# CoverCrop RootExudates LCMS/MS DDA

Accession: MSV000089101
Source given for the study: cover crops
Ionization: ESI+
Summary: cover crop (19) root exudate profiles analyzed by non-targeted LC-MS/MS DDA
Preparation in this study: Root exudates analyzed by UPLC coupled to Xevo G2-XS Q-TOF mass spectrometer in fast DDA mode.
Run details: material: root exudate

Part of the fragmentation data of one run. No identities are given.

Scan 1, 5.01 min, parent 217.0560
91.0518(103)
115.0648(101)
127.0580(163)
128.0633(999)
129.0692(392)
129.0755(260)
130.0716(112)
131.0528(124)
136.1214(105)
141.0704(105)
142.0746(94)
143.0875(612)
153.0786(121)
158.0689(126)
160.0984(126)
168.0761(96)
171.0783(147)
174.1027(122)

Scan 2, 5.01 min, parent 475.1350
105.0386(137)
149.0233(278)
167.0858(182)
207.0666(513)
220.9520(143)
229.0536(183)
269.0886(238)
275.7285(205)
313.1117(182)
359.0745(155)
376.1845(164)
394.1292(223)
399.1057(165)
400.1209(162)
417.1191(999)
418.1167(422)
435.1866(185)
457.1468(609)

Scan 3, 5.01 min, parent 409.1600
112.1128(999)
112.1229(379)
137.0679(310)
149.0231(336)
155.1173(196)
198.0418(176)
203.1146(326)
207.0676(196)
250.0902(297)
299.2071(357)
301.1820(193)
303.2316(431)
321.1740(209)
322.9993(173)
351.1807(222)
391.1719(222)
391.2060(174)
392.2083(268)

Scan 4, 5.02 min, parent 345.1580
81.0699(128)
112.1131(133)
115.0993(245)
116.0734(412)
145.0679(146)
149.0208(851)
149.0306(387)
150.0282(138)
207.0720(373)
217.0654(177)
217.1148(236)
232.1196(133)
248.1158(297)
263.1366(164)
270.0749(154)
286.2420(162)
287.1526(191)
305.0976(999)

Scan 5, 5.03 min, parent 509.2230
112.1141(999)
113.1177(98)
169.0944(64)
174.0845(72)
206.0741(55)
206.0845(53)
207.0630(185)
261.0446(52)
265.1012(227)
265.1172(313)
277.0744(74)
303.1118(72)
380.1245(85)
380.1407(163)
405.1130(71)
491.2206(60)
501.3675(54)
509.2242(367)

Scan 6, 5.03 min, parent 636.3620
73.0283(158)
73.0326(169)
89.0596(358)
133.0860(999)
134.0944(181)
161.0805(148)
177.1185(457)
205.1125(305)
206.1135(128)
207.0769(140)
221.1397(120)
221.1489(123)
353.0901(116)
366.2059(198)
591.3674(181)
619.3509(196)
620.3676(223)
636.3618(177)

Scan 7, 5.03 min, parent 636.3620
89.0600(219)
117.0607(285)
133.0863(999)
149.0262(200)
177.1121(230)
205.1133(265)
206.1171(174)
207.0724(313)
354.0989(161)
355.1172(212)
425.2726(159)
437.0781(240)
490.1281(184)
554.2571(166)
618.3209(164)
619.3271(139)
619.3572(144)
636.3580(382)

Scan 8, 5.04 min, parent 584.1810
204.9828(91)
206.0217(99)
207.0661(127)
235.0436(81)
263.0260(93)
264.0650(401)
265.1082(168)
281.0347(120)
302.0915(999)
303.0939(63)
443.1479(137)
487.0916(65)

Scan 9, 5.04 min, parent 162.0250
65.0383(999)
65.0451(145)
66.0410(47)
75.0224(248)
91.0600(56)
93.0316(72)
93.0360(122)
103.0190(43)
121.0303(491)
122.0392(117)

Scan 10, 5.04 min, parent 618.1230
149.0218(70)
207.0679(106)
277.9908(91)
341.9854(126)
368.9708(102)
369.9750(47)
385.9724(999)
386.9714(90)
386.9877(56)
400.0259(464)
401.0316(96)
425.9972(44)
502.0722(42)

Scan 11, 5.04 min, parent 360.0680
112.1132(222)
121.0279(114)
149.0230(999)
151.0110(70)
204.9818(714)
207.0688(564)
211.1616(71)
229.0455(67)
258.9938(301)
262.1259(80)
263.0261(160)
278.1515(63)
278.1634(161)
278.1799(69)
278.1994(106)
286.1646(108)
299.2243(85)
300.9836(57)

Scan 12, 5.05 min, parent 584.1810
204.9820(95)
206.0249(82)
207.0658(137)
235.0422(71)
263.0245(63)
264.0658(416)
265.1075(208)
281.0349(125)
302.0913(999)
303.0930(59)
443.1450(129)
443.6509(78)
487.0947(73)

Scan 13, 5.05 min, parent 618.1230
149.0233(98)
207.0673(117)
233.9590(43)
277.9891(68)
341.9831(154)
368.9706(145)
385.9733(999)
386.9732(102)
386.9879(42)
400.0243(431)
401.0310(75)
427.0140(51)

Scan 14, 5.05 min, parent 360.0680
110.9738(45)
112.1114(142)
121.0300(196)
149.0236(999)
167.0326(57)
204.9823(565)
205.9840(45)
207.0667(872)
213.0106(54)
258.9912(278)
259.0038(103)
263.0261(78)
277.1564(118)
278.1605(142)
278.1897(100)
279.1589(82)
299.1675(43)
303.1288(47)

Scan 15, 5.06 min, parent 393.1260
137.0714(608)
149.0309(123)
215.0548(999)
219.1001(427)
219.1499(284)
273.0945(452)
273.1071(198)
289.1046(758)
289.1206(284)
293.2313(139)
305.1704(147)
309.1942(159)
311.1989(573)
312.1315(222)
335.1137(266)
353.1768(134)
375.1783(156)
376.1956(127)

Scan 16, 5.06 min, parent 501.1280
149.0249(279)
167.0348(165)
204.9822(138)
207.0659(999)
208.0678(109)
225.0760(43)
258.9940(79)
263.0245(200)
265.1079(245)
317.0350(173)
321.0694(123)
361.0262(436)
362.0266(60)
419.0688(100)
437.0762(140)

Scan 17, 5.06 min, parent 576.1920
149.0255(116)
198.0416(87)
207.0665(999)
208.0684(112)
227.0528(185)
247.0463(131)
256.0752(408)
257.0769(115)
265.0551(194)
265.1082(320)
395.0563(103)
413.0709(240)
435.1530(217)
435.6604(162)
471.1067(202)
471.1283(186)
472.1142(157)
473.1199(90)

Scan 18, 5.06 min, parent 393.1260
137.0706(868)
149.0242(144)
179.0741(139)
207.0643(160)
215.0522(646)
215.0616(236)
219.0996(242)
219.1508(444)
229.1271(121)
249.1117(152)
265.1196(147)
273.0969(999)
289.1067(964)
305.1699(242)
311.1969(387)
312.2013(100)
331.1933(147)
335.1151(275)

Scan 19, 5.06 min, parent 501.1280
149.0243(251)
167.0349(140)
167.0447(42)
204.9804(128)
207.0659(999)
208.0695(85)
258.9946(116)
263.0249(221)
265.1087(235)
317.0322(127)
321.0665(144)
361.0242(303)
419.0688(100)
437.0745(108)

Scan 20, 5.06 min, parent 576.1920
149.0232(125)
167.0326(127)
189.0289(76)
198.0332(143)
207.0656(999)
227.0533(192)
247.0445(78)
256.0762(576)
257.0757(83)
265.0548(294)
265.1087(434)
337.0232(120)
395.0689(80)
413.0751(270)
414.0743(135)
435.1575(355)
435.6582(178)
471.1124(308)

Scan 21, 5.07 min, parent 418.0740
149.0237(999)
151.0343(49)
167.0367(57)
171.0069(48)
204.9803(380)
207.0661(558)
208.0728(44)
213.0073(44)
229.0478(361)
255.0805(42)
258.9931(63)
263.0224(225)
303.0852(44)
317.0372(135)
321.0636(70)
335.0450(49)
361.0255(197)

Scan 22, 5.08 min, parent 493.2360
149.0159(90)
149.0221(197)
149.0312(68)
207.0653(999)
208.0697(83)
220.9503(121)
220.9590(144)
255.0650(106)
264.9828(66)
265.1066(132)
274.9681(104)
278.9976(229)
292.9701(77)
297.0208(101)
360.1056(66)
383.2109(79)
395.0082(81)
411.1535(131)

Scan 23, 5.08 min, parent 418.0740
121.0291(54)
121.0365(50)
149.0242(999)
150.0258(92)
167.0333(75)
171.0029(47)
204.9807(226)
204.9887(62)
207.0668(569)
229.0472(295)
231.0169(65)
258.9915(126)
263.0240(286)
265.1065(76)
317.0341(111)
321.0699(63)
361.0203(119)

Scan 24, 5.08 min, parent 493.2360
112.1126(106)
149.0212(162)
149.0295(320)
183.0860(106)
207.0653(999)
220.9526(158)
235.0106(86)
241.0899(92)
246.9672(91)
255.0666(89)
265.1073(226)
277.9875(177)
278.9955(219)
283.0662(86)
292.9764(289)
313.1124(117)
333.0051(114)
389.1697(107)

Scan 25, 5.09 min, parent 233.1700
69.0450(749)
151.1225(999)
152.1272(80)

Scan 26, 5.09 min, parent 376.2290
116.0691(62)
126.1284(41)
179.1180(999)
180.1183(71)
213.1083(40)
276.1614(120)
276.1847(41)
281.1733(54)
294.1828(250)
294.1972(66)
295.1654(94)
332.2823(41)

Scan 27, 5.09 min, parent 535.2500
112.1179(584)
149.0211(999)
207.0692(981)
245.0207(421)
251.1338(359)
265.1049(534)
382.2137(465)
384.2045(473)
388.7758(359)
391.1844(534)
398.6674(438)
405.1301(543)
421.2094(578)
448.0628(447)
449.0674(368)
465.1614(377)
475.1775(377)
477.2445(736)

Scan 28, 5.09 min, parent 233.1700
69.0455(836)
151.1246(999)

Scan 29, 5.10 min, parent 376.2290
97.0392(50)
112.1144(59)
126.1294(49)
179.1171(999)
207.0779(43)
274.0536(51)
294.1733(106)
294.1862(266)
295.1648(88)
295.1858(51)
295.2055(51)
335.1462(50)
359.1471(56)

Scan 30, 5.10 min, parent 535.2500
112.1124(518)
135.1178(488)
138.1186(547)
149.0242(999)
184.0973(488)
207.0620(488)
207.0717(928)
208.0752(488)
212.0934(535)
228.1573(464)
229.0471(500)
265.1119(607)
266.1042(488)
319.1197(714)
342.0806(488)
382.1099(559)
393.1326(571)
455.2114(619)

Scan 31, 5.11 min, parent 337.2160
112.1109(518)
112.1174(212)
137.0714(130)
228.1648(205)
237.1628(229)
238.0848(270)
238.0980(253)
239.1596(178)
249.1502(111)
255.1688(299)
255.1821(124)
256.0993(999)
256.1362(316)
279.1456(125)
280.1712(106)
291.1588(176)
291.2398(118)
337.2116(112)

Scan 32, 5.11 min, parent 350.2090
149.0219(614)
149.0282(888)
189.0551(323)
204.9805(614)
204.9902(751)
205.9847(339)
207.0621(373)
232.9888(331)
237.1205(349)
247.0924(999)
251.1412(758)
263.0448(349)
267.1667(385)
268.1160(361)
268.1689(918)
268.1820(868)
293.1400(994)
333.1309(676)

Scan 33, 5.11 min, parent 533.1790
149.0268(255)
162.0787(335)
167.0381(212)
207.0668(386)
265.1132(233)
304.1615(229)
355.0729(225)
399.1048(458)
413.2053(242)
417.1249(469)
443.2948(233)
457.1446(483)
457.1595(312)
475.1516(999)
475.1709(525)
487.1012(383)
489.2219(333)
490.2305(308)

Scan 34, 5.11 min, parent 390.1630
149.0244(999)
204.9833(52)
207.0664(998)
208.0716(65)

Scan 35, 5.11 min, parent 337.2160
112.1114(325)
156.0912(67)
157.0951(84)
168.0806(67)
173.0942(70)
179.1037(69)
228.1636(113)
237.1632(128)
237.1737(66)
238.0875(275)
238.1426(79)
249.1462(64)
255.1610(113)
255.1716(303)
256.0973(999)
256.1412(169)
279.1568(74)
291.1579(93)

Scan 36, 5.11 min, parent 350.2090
98.1073(197)
112.1174(444)
114.0916(196)
149.0234(999)
160.9898(227)
185.0878(192)
188.9867(211)
204.9677(253)
204.9769(564)
204.9861(733)
207.0696(551)
211.1542(369)
220.9533(192)
247.0886(881)
251.1351(369)
268.1656(657)
323.1520(197)
333.2182(218)

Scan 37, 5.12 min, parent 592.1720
89.0596(75)
133.0868(435)
149.0238(453)
167.0339(617)
168.0409(75)
177.1127(134)
207.0672(999)
208.0691(105)
225.0735(95)
265.1081(100)
278.9984(127)
339.0437(111)
368.9671(190)
445.0234(590)
446.0241(105)
447.0231(101)
575.3743(242)
576.3641(88)

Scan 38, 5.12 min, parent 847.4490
207.0635(6)
207.0757(11)
256.1219(5)
325.1877(10)
328.2149(6)
421.1116(12)
449.1211(9)
451.0482(6)
470.8464(8)
592.4689(5)
640.0914(5)
692.3257(6)
743.7599(5)
756.0985(5)
847.4532(999)

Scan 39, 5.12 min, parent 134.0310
51.9414(72)
65.0410(162)
69.0403(45)
77.0384(41)
79.0564(58)
89.0406(133)
93.0346(300)
104.0586(87)
106.0726(183)
115.0558(45)
116.0503(999)
117.0576(177)

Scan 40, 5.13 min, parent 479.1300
149.0237(392)
179.0321(102)
207.0654(999)
247.0623(162)
255.0930(113)
265.1035(362)
265.1154(198)
273.1004(146)
287.0903(109)
305.1026(578)
306.1019(168)
331.1200(218)
336.0327(108)
363.0773(143)
375.1006(163)
403.0998(192)
421.1143(916)
422.1204(114)

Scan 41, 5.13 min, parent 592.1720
99.0819(73)
133.0859(259)
149.0248(468)
167.0356(700)
168.0418(70)
177.1122(127)
207.0654(999)
225.0753(158)
265.1097(179)
278.9971(177)
368.9693(196)
386.9818(66)
427.0136(128)
445.0253(588)
447.0193(84)
503.0647(110)
575.3658(134)
575.3875(62)

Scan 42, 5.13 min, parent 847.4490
231.1205(6)
265.1067(6)
275.8210(7)
348.0032(9)
406.1048(6)
421.1153(6)
443.1002(8)
445.1044(6)
450.0353(7)
450.1920(13)
452.0418(13)
663.3243(10)
695.8356(10)
775.1321(9)
786.3540(6)
787.2395(12)
812.5024(8)
847.4496(999)

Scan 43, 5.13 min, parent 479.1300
149.0220(565)
169.0476(94)
179.0338(177)
189.0506(115)
207.0656(999)
247.0596(398)
265.1074(669)
273.0910(246)
305.0947(370)
305.1127(340)
329.2260(99)
375.1173(146)
376.1145(122)
403.1095(183)
421.1118(889)
422.1315(100)
450.2914(137)
462.3078(119)

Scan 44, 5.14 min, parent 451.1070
112.1137(75)
149.0240(999)
150.0269(67)
167.0350(336)
207.0659(791)
208.0644(60)
208.0770(44)
220.9562(303)
265.1078(95)
278.9962(254)
280.0050(51)
280.9959(57)
293.1416(42)
324.9842(55)
368.9661(249)
368.9813(143)
369.9790(90)

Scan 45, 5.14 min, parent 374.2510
99.0437(41)
207.0681(53)
210.1254(80)
252.1752(48)
274.0925(161)
275.1776(47)
292.0976(999)
292.1990(130)
292.2108(44)
293.0959(105)
333.1733(113)
334.1761(54)

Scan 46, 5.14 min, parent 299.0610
123.0954(77)
135.0832(78)
147.1240(51)
157.0769(999)
158.0909(76)
171.0523(172)
171.1203(65)
183.0856(51)
199.0887(700)
200.0866(81)
214.1389(53)
217.0984(272)
217.1072(106)
218.1028(60)
254.0502(56)
254.2135(97)
258.1155(73)
259.1167(87)

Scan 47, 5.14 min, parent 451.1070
149.0243(999)
150.0293(43)
167.0290(91)
167.0410(128)
207.0674(827)
208.0699(71)
220.9526(272)
265.1015(76)
278.0042(46)
278.9968(225)
279.9942(44)
280.9923(43)
337.0336(69)
368.9679(148)
368.9821(89)
404.2321(43)
433.1928(67)
434.2858(44)

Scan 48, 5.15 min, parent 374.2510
164.0745(44)
210.1173(63)
210.1382(40)
289.1844(49)
292.0991(999)
292.1702(70)
292.2011(88)
292.2105(45)
293.0931(73)
302.1683(47)
358.0033(52)

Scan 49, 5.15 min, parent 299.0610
83.0924(124)
131.9671(118)
157.0760(999)
157.0851(408)
171.0537(130)
183.1122(205)
189.0606(103)
199.0871(907)
199.0968(582)
200.1247(105)
216.9649(185)
217.0995(621)
217.1369(134)
218.1512(103)
226.0550(140)
254.1158(114)
254.2169(144)
258.1090(110)

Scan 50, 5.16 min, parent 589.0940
89.0586(56)
149.0222(86)
149.0301(60)
207.0701(121)
265.1148(52)
357.0193(999)
364.0667(44)
394.1040(92)
409.0165(56)
415.0697(205)
416.0607(60)
416.2426(44)
437.0845(458)
438.0794(125)
438.0941(81)
440.2579(51)
455.0948(212)
456.0881(60)

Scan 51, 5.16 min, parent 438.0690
112.1115(999)
116.0682(370)
116.0757(264)
149.0296(289)
152.1095(179)
157.0467(305)
181.0669(197)
184.1351(271)
204.9910(213)
207.0698(392)
212.1361(240)
223.0644(177)
340.2101(186)
356.1592(262)
357.0188(400)
357.1571(204)
420.2300(246)
421.2180(218)

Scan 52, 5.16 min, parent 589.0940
133.0846(137)
149.0229(92)
207.0683(285)
356.9879(86)
357.0188(999)
357.0582(74)
358.0250(121)
362.1526(146)
393.1015(86)
397.0474(199)
415.0615(151)
416.0674(130)
437.0783(279)
437.0972(268)
455.0901(216)
455.1133(82)
473.1125(85)
572.3810(103)

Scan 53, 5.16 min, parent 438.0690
99.0078(392)
112.1126(999)
116.0688(673)
116.0767(533)
123.0806(263)
149.0269(945)
157.0487(586)
184.1352(256)
207.0634(799)
239.1439(349)
286.1112(280)
306.1732(226)
338.1049(226)
339.1821(243)
339.2018(283)
356.1564(426)
357.0182(319)
421.1811(240)

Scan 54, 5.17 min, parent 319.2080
137.0697(50)
155.0825(312)
237.1603(999)
238.1711(105)
278.1360(44)
319.2050(47)

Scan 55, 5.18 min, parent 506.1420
112.1146(133)
149.0241(110)
155.0482(114)
204.1595(86)
207.0607(281)
207.0741(258)
225.0777(162)
229.0540(68)
242.0678(82)
265.1077(999)
266.1118(113)
304.1436(72)
404.1792(128)
448.1329(74)
449.1326(86)
461.2304(89)
462.2787(88)
489.2394(124)

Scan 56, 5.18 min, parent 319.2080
95.0613(60)
137.0748(63)
155.0821(308)
236.9936(42)
237.0126(50)
237.1605(999)
238.1620(83)
278.1375(56)

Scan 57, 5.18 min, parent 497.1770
112.1106(398)
117.0229(315)
133.0764(363)
149.0208(701)
149.0291(423)
189.0503(238)
207.0663(999)
229.0451(339)
265.1077(339)
266.1198(238)
273.1114(226)
282.0066(339)
352.1548(232)
399.2164(398)
416.1796(262)
475.7308(392)
479.1876(226)
480.2488(333)

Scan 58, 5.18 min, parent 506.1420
149.0230(435)
167.0311(187)
207.0643(999)
225.0833(142)
229.0544(130)
229.0680(113)
265.0961(400)
265.1095(635)
265.1238(575)
266.1091(113)
293.1472(196)
387.1892(122)
395.2005(115)
423.7664(228)
448.1428(135)
461.1937(124)
461.2820(122)
489.2632(119)

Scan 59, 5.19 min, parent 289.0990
98.0624(116)
115.0559(390)
117.0716(999)
123.1010(380)
141.0674(242)
143.0885(101)
145.0734(130)
149.0241(213)
151.0476(143)
153.0263(179)
155.0320(451)
173.0308(105)
173.0433(174)
190.0150(99)
197.1070(257)
208.1376(126)
208.1742(137)
275.1599(151)

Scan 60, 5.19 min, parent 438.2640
99.0126(113)
112.1120(448)
116.0721(201)
149.0276(359)
157.0478(270)
157.0562(247)
204.9842(93)
207.0686(116)
212.1294(142)
238.2185(413)
249.2145(89)
256.2270(184)
264.1335(89)
339.1902(129)
357.0210(999)
358.0250(118)
421.1934(101)
438.2652(173)
